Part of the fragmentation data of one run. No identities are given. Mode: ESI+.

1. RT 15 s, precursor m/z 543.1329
185.961,2 | 201.933,29 | 203.054,3 | 203.931,5 | 291.068,3 | 296.063,2 | 363.985,12 | 365.106,100 | 366.110,10 | 541.180,3 | 543.132,54

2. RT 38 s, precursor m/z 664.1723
177.034,12 | 184.096,6 | 231.042,5 | 254.061,4 | 259.109,6 | 261.128,5 | 293.099,26 | 325.102,4 | 335.085,5 | 359.102,4 | 437.152,67 | 438.154,16 | 439.152,8 | 491.164,7 | 535.127,14 | 548.184,8 | 566.195,100 | 567.195,25 | 568.194,15 | 589.140,5 | 622.030,16 | 664.171,28

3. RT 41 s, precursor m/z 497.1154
97.031,4 | 130.052,11 | 136.062,100 | 137.066,9 | 142.087,4 | 157.042,3 | 159.060,4 | 175.057,4 | 177.034,19 | 184.098,4 | 207.014,3 | 231.043,6 | 261.129,7 | 288.065,4 | 293.096,10 | 334.129,5 | 335.081,6 | 348.070,23 | 349.080,4 | 428.038,8 | 437.154,17 | 438.154,6

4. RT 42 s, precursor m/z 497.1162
130.050,5 | 136.062,100 | 137.064,6 | 142.085,3 | 159.060,4 | 175.056,3 | 177.034,14 | 178.035,3 | 184.096,4 | 231.042,4 | 259.110,4 | 261.127,8 | 288.064,3 | 293.099,11 | 306.081,3 | 334.119,2 | 335.087,4 | 341.090,3 | 348.073,14 | 428.036,11 | 437.154,15 | 438.154,3

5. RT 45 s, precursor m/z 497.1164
130.049,5 | 136.062,100 | 137.064,7 | 142.087,4 | 159.059,2 | 177.033,18 | 184.095,4 | 231.043,5 | 259.109,3 | 261.127,9 | 288.063,2 | 293.096,8 | 306.078,4 | 334.128,3 | 335.084,3 | 341.096,2 | 348.071,14 | 349.074,2 | 428.037,7 | 437.153,17 | 438.154,3 | 439.150,3

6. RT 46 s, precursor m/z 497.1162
130.050,7 | 131.048,4 | 136.062,100 | 137.064,7 | 142.086,3 | 159.060,3 | 175.052,2 | 177.033,14 | 184.096,5 | 231.044,6 | 243.044,2 | 259.111,2 | 261.127,9 | 293.101,7 | 306.076,3 | 334.124,3 | 335.085,3 | 348.070,14 | 349.074,2 | 428.037,6 | 437.152,16 | 438.154,3

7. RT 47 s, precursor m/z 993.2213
159.061,7 | 177.033,9 | 250.094,11 | 293.100,5 | 306.075,9 | 335.085,7 | 348.073,10 | 419.107,10 | 437.153,22 | 438.156,4 | 464.127,32 | 465.127,7 | 503.165,4 | 548.185,7 | 566.196,100 | 567.199,25 | 568.190,14 | 569.197,4 | 646.161,26 | 647.171,5 | 864.183,6 | 993.227,38

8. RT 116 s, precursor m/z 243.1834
84.082,3 | 85.030,100 | 85.066,5 | 102.093,4 | 123.117,5 | 129.078,3 | 144.104,12 | 154.942,2 | 162.113,3 | 187.097,9

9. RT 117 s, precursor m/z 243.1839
81.072,8 | 84.083,5 | 85.030,100 | 102.094,10 | 123.114,5 | 144.102,10 | 187.099,10

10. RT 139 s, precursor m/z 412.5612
136.062,100 | 136.939,5 | 137.061,6 | 154.946,6 | 162.040,32 | 252.984,3 | 281.099,11 | 335.070,3 | 359.066,6 | 379.019,3 | 397.014,5

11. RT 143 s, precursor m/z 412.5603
119.038,4 | 136.063,100 | 136.931,5 | 137.065,5 | 154.942,5 | 172.953,9 | 317.054,8 | 335.067,12 | 359.071,7 | 379.016,6 | 397.024,19

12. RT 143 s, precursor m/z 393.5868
97.035,2 | 136.062,100 | 137.064,4 | 148.062,3 | 159.092,2 | 172.087,7 | 175.086,2 | 178.071,4 | 198.068,2 | 214.073,3 | 216.078,4 | 232.083,6 | 243.086,14 | 244.086,2 | 254.131,2 | 323.113,4 | 341.126,10 | 348.070,2 | 359.134,5

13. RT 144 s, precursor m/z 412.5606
136.061,100 | 136.933,3 | 137.066,9 | 154.943,10 | 155.004,3 | 172.954,5 | 190.963,4 | 196.950,3 | 243.087,4 | 252.980,3 | 299.043,5 | 317.057,6 | 335.067,13 | 341.063,6 | 359.063,4 | 373.090,3 | 379.010,4 | 397.025,15 | 398.023,3

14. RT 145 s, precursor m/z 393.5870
97.029,2 | 98.986,2 | 136.063,100 | 137.064,6 | 148.061,3 | 172.088,6 | 178.073,5 | 184.086,3 | 197.108,2 | 209.106,2 | 214.096,2 | 216.078,5 | 232.082,5 | 243.087,16 | 244.092,3 | 334.097,3 | 341.125,10 | 348.072,4 | 359.137,7

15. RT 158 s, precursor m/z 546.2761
70.066,6 | 129.102,9 | 133.062,7 | 174.062,5 | 175.062,6 | 189.089,19 | 199.110,7 | 217.087,14 | 229.156,100 | 230.161,8 | 254.115,6 | 272.142,6 | 330.203,8 | 494.004,7 | 530.267,6

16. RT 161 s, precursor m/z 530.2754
115.085,8 | 129.102,28 | 136.067,6 | 143.083,23 | 145.100,10 | 155.084,8 | 157.096,6 | 169.100,11 | 185.092,100 | 186.097,9 | 226.120,11 | 228.134,7 | 230.151,19 | 240.145,6 | 244.131,22 | 256.131,53 | 297.153,8 | 318.180,18 | 327.166,35 | 358.209,9 | 398.205,9 | 419.225,18

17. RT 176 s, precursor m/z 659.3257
70.067,4 | 129.103,5 | 133.062,5 | 136.077,6 | 169.098,3 | 199.073,3 | 213.087,11 | 230.114,100 | 231.116,10 | 256.095,4 | 259.105,7 | 274.100,3 | 301.153,4 | 343.124,2 | 388.146,9 | 389.146,2 | 398.204,7 | 441.208,3 | 459.183,10 | 460.184,3 | 462.271,2 | 630.360,4

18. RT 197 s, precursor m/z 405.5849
84.082,3 | 86.098,4 | 119.036,6 | 129.102,3 | 136.062,100 | 136.932,8 | 137.065,6 | 154.944,6 | 190.962,4 | 238.999,15 | 252.919,3 | 257.009,17 | 275.027,3 | 310.975,4 | 318.966,4 | 328.986,3 | 336.982,4 | 369.055,3 | 379.038,14 | 381.040,4 | 397.050,16 | 398.060,4

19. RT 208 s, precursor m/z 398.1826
86.098,7 | 131.002,7 | 179.077,33 | 197.095,85 | 206.100,81 | 211.111,8 | 215.106,82 | 217.102,7 | 220.107,35 | 254.142,21 | 263.143,37 | 267.142,12 | 300.144,7 | 309.153,22 | 312.127,8 | 318.159,100 | 318.660,40 | 324.156,7 | 332.153,15 | 344.667,14 | 353.678,70 | 354.177,22

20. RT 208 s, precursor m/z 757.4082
133.062,3 | 185.092,19 | 185.166,3 | 213.160,7 | 215.141,3 | 243.135,11 | 244.093,7 | 256.166,25 | 257.169,5 | 262.103,7 | 284.161,100 | 285.164,14 | 342.200,4 | 375.188,7 | 376.188,3 | 383.229,70 | 384.232,20 | 474.254,5 | 475.257,3 | 496.313,18 | 497.319,5 | 625.357,3

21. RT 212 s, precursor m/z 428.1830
86.096,5 | 129.100,5 | 281.134,4 | 410.170,28 | 411.178,4 | 428.183,100

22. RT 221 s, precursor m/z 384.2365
72.082,5 | 156.139,58 | 157.142,7 | 178.122,14 | 183.150,100 | 184.153,15 | 203.115,4 | 205.132,83 | 206.137,4 | 248.119,4

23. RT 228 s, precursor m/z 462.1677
120.081,8 | 129.099,6 | 289.119,4 | 315.111,5 | 444.154,15 | 445.164,4 | 462.168,100

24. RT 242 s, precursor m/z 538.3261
148.004,100 | 149.008,5 | 150.000,6 | 337.252,4 | 359.230,2 | 377.243,3 | 378.251,2 | 395.258,4 | 396.258,2 | 413.264,6 | 464.251,2 | 484.246,14 | 485.255,5 | 502.258,26 | 503.264,8 | 518.222,7 | 519.231,2 | 520.270,14 | 521.270,6 | 522.257,2 | 536.239,8

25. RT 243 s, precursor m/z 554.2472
148.006,1 | 500.214,2 | 518.224,4 | 519.229,2 | 536.236,29 | 537.239,9 | 538.234,3 | 545.236,2 | 545.739,1 | 546.738,1 | 554.246,100

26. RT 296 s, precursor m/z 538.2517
502.227,12 | 503.235,4 | 520.241,21 | 521.246,4 | 538.249,100

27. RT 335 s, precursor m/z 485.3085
482.286,5 | 483.289,14 | 485.309,100

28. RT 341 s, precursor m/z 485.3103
482.280,4 | 483.292,13 | 485.309,100

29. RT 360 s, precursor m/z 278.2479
123.069,19 | 136.080,5 | 278.248,100

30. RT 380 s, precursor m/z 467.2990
465.280,26 | 467.298,100

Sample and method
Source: Mus musculus
Mass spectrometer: impact
Preparation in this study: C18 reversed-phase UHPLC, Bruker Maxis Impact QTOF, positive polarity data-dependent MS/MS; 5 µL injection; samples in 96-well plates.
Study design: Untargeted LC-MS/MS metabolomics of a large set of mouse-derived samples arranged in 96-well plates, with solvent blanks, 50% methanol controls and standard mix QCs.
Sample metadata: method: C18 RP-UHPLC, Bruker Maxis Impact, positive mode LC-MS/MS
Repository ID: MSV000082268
